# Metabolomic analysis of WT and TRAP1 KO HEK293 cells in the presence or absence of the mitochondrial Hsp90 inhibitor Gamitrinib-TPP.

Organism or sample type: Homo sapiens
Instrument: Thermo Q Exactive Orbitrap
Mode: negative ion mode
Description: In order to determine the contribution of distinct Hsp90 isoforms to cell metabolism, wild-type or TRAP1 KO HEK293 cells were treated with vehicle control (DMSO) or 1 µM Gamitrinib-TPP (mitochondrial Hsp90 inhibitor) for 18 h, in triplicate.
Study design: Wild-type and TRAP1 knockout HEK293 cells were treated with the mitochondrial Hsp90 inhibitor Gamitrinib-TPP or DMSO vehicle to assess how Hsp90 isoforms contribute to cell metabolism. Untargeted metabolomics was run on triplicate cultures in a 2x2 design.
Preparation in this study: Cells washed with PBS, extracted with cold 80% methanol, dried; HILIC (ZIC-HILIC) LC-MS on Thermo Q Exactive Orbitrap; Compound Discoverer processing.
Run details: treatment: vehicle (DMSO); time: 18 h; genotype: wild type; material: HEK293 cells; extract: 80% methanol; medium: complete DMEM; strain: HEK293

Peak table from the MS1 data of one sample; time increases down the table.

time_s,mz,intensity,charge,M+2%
697,151.061,5.4e4,-,-
697,201.981,2.8e4,-,-
698,469.126,4.2e5,-,-
698,286.047,8.4e4,-,-
698,441.099,7.5e4,-,-
698,184.002,7.5e4,-,-
698,343.995,6.3e4,-,-
698,244.001,6.2e4,-,-
699,498.148,2.9e5,1,-
699,112.015,1.8e5,-,-
699,122.025,1.3e5,-,-
699,140.035,1.3e5,-,-
699,245.971,1.0e5,-,-
699,171.139,8.9e4,-,-
699,520.129,8.7e4,-,-
699,162.020,7.9e4,-,-
699,289.060,7.3e4,-,-
699,364.038,7.1e4,-,-
699,100.040,6.9e4,-,-
699,71.013,6.1e4,-,-
699,660.239,5.8e4,-,-
699,183.971,5.2e4,-,-
699,407.089,3.3e4,-,-
699,332.058,3.1e4,-,-
700,476.165,3.4e5,1,-
700,204.005,2.9e5,-,-
700,638.167,1.3e5,1,-
700,667.188,9.5e4,-,-
700,206.001,8.0e4,-,-
700,138.031,6.7e4,-,-
700,244.014,6.3e4,-,-
700,155.010,5.7e4,-,-
700,331.046,5.6e4,-,-
700,153.998,5.0e4,-,-
700,79.957,2.8e4,-,-
702,227.015,3.6e5,-,-
702,244.023,1.4e5,-,-
702,470.129,6.2e4,-,-
702,471.069,5.4e4,-,-
702,250.020,5.1e4,-,-
702,133.014,4.8e4,-,-
702,71.517,2.8e4,-,-
703,455.096,2.9e5,1,-
703,146.059,2.3e5,-,-
703,331.055,2.3e5,-,-
703,229.052,7.5e4,-,-
703,427.089,2.8e4,-,-
704,337.063,4.7e5,-,-
704,477.077,1.2e5,-,-
704,128.031,1.1e5,-,-
704,484.116,5.9e4,-,-
704,220.028,5.9e4,-,-
704,416.141,5.8e4,-,-
704,184.038,4.8e4,-,-
704,133.052,3.7e4,-,-
705,132.023,1.8e5,-,-
705,245.078,1.2e5,-,-
705,397.988,8.1e4,-,-
705,144.992,7.4e4,-,-
705,368.063,5.7e4,-,-
705,573.131,5.0e4,-,-
705,169.087,4.4e4,-,-
705,151.051,4.3e4,-,-
705,155.035,4.2e4,-,-
705,155.021,3.9e4,-,-
705,689.171,3.8e4,-,-
705,131.046,3.7e4,-,-
706,229.083,1.5e5,-,-
706,353.037,9.0e4,-,-
706,272.054,8.0e4,-,-
706,506.097,5.0e4,-,-
706,390.034,3.6e4,-,-
706,158.127,3.3e4,-,-
706,102.031,2.7e4,-,-
707,359.045,1.2e5,-,-
707,294.083,1.0e5,-,-
707,110.036,1.0e5,-,-
707,106.041,8.4e4,-,-
707,279.083,6.3e4,-,-
707,136.041,6.1e4,-,-
707,132.019,5.3e4,-,-
707,111.031,4.8e4,-,-
707,103.004,4.3e4,-,-
707,185.057,3.3e4,-,-
707,134.025,3.3e4,-,-
709,255.233,2.3e5,-,-
709,124.004,1.2e5,-,-
709,135.032,9.6e4,-,-
709,116.026,7.3e4,-,-
709,119.025,6.0e4,-,-
709,317.039,5.8e4,-,-
709,484.132,5.1e4,-,-
709,258.038,5.1e4,-,-
709,441.080,4.6e4,-,-
709,89.007,4.5e4,-,-
710,132.034,4.9e5,-,-
710,132.025,4.6e5,-,-
710,165.019,2.1e5,-,-
710,315.096,1.8e5,-,-
710,257.078,1.5e5,-,-
710,383.973,8.1e4,-,-
710,91.030,5.9e4,-,-
710,142.026,5.0e4,-,-
710,259.057,4.6e4,-,-
710,128.072,4.4e4,-,-
710,506.113,3.7e4,-,-
710,129.970,3.5e4,-,-
710,239.140,3.1e4,-,-
710,133.992,3.1e4,-,-
710,215.056,2.9e4,-,-
710,766.119,2.8e4,-,-
710,470.100,2.8e4,-,-
711,275.089,4.1e5,1,-
711,305.996,3.0e5,-,-
711,132.070,2.3e5,-,-
711,250.031,1.6e5,-,-
711,267.072,1.4e5,-,-
711,136.016,5.8e4,-,-
711,195.906,5.4e4,-,-
711,139.999,4.6e4,-,-
711,241.012,4.0e4,-,-
711,283.105,3.4e4,-,-
712,132.037,2.2e5,-,-
712,96.009,1.9e5,-,-
712,323.047,1.5e5,-,-
712,345.029,8.3e4,-,-
712,190.015,4.7e4,-,-
712,280.020,4.2e4,-,-
712,142.996,3.5e4,-,-
712,98.044,3.2e4,-,-
712,145.087,2.9e4,-,-
713,382.551,2.3e5,-,-
713,179.047,1.1e5,-,-
713,309.032,1.0e5,-,-
713,188.046,6.6e4,-,-
713,303.024,4.7e4,-,-
713,140.994,3.8e4,-,-
713,165.030,3.3e4,-,-
713,236.992,2.9e4,-,-
715,214.033,3.6e5,-,-
715,188.963,2.3e5,-,-
715,173.046,1.4e5,-,-
715,312.094,1.1e5,-,-
715,266.940,1.1e5,-,-
715,153.031,9.9e4,-,-
715,251.989,9.1e4,-,-
715,203.056,7.7e4,-,-
715,141.056,6.0e4,-,-
715,179.035,4.8e4,-,-
715,211.971,4.4e4,-,-
715,216.013,4.4e4,-,-
715,294.052,3.9e4,-,-
716,154.012,1.9e5,-,-
716,78.959,1.7e5,-,-
716,331.014,6.2e4,-,-
716,214.021,4.5e4,-,-
716,329.030,4.5e4,-,-
716,220.887,4.5e4,-,-
717,236.015,2.8e5,-,-
717,131.990,2.2e5,-,-
717,324.083,1.4e5,-,-
717,71.014,1.3e5,-,-
717,318.018,1.0e5,-,-
717,171.020,9.5e4,-,-
717,266.005,9.5e4,-,-
717,157.006,8.8e4,-,-
717,88.012,7.7e4,-,-
717,175.047,7.6e4,-,-
717,450.173,7.0e4,-,-
717,383.052,6.6e4,-,-
717,391.021,5.3e4,-,-
717,422.143,4.5e4,-,-
717,185.082,4.0e4,-,-
717,166.015,3.9e4,-,-
717,171.049,3.7e4,-,-
717,140.010,2.7e4,-,-
718,307.151,1.6e5,-,-
718,155.071,1.1e5,-,-
718,199.170,8.2e4,-,-
718,238.981,7.7e4,-,-
718,390.071,5.6e4,-,-
718,526.128,5.1e4,-,-
718,139.052,5.0e4,-,-
718,293.136,3.9e4,-,-
718,232.060,3.0e4,-,-
720,144.067,3.5e5,-,-
720,116.973,3.4e5,-,-
720,204.005,3.2e5,-,-
720,98.967,2.5e5,-,-
720,189.989,1.9e5,-,-
720,326.109,1.2e5,-,-
720,237.125,7.6e4,-,-
720,132.041,7.5e4,-,-
720,217.019,7.4e4,-,-
720,131.046,7.1e4,-,-
720,258.982,6.5e4,-,-
720,213.017,6.3e4,-,-
720,187.073,6.0e4,-,-
720,126.905,5.1e4,-,-
720,94.030,4.9e4,-,-
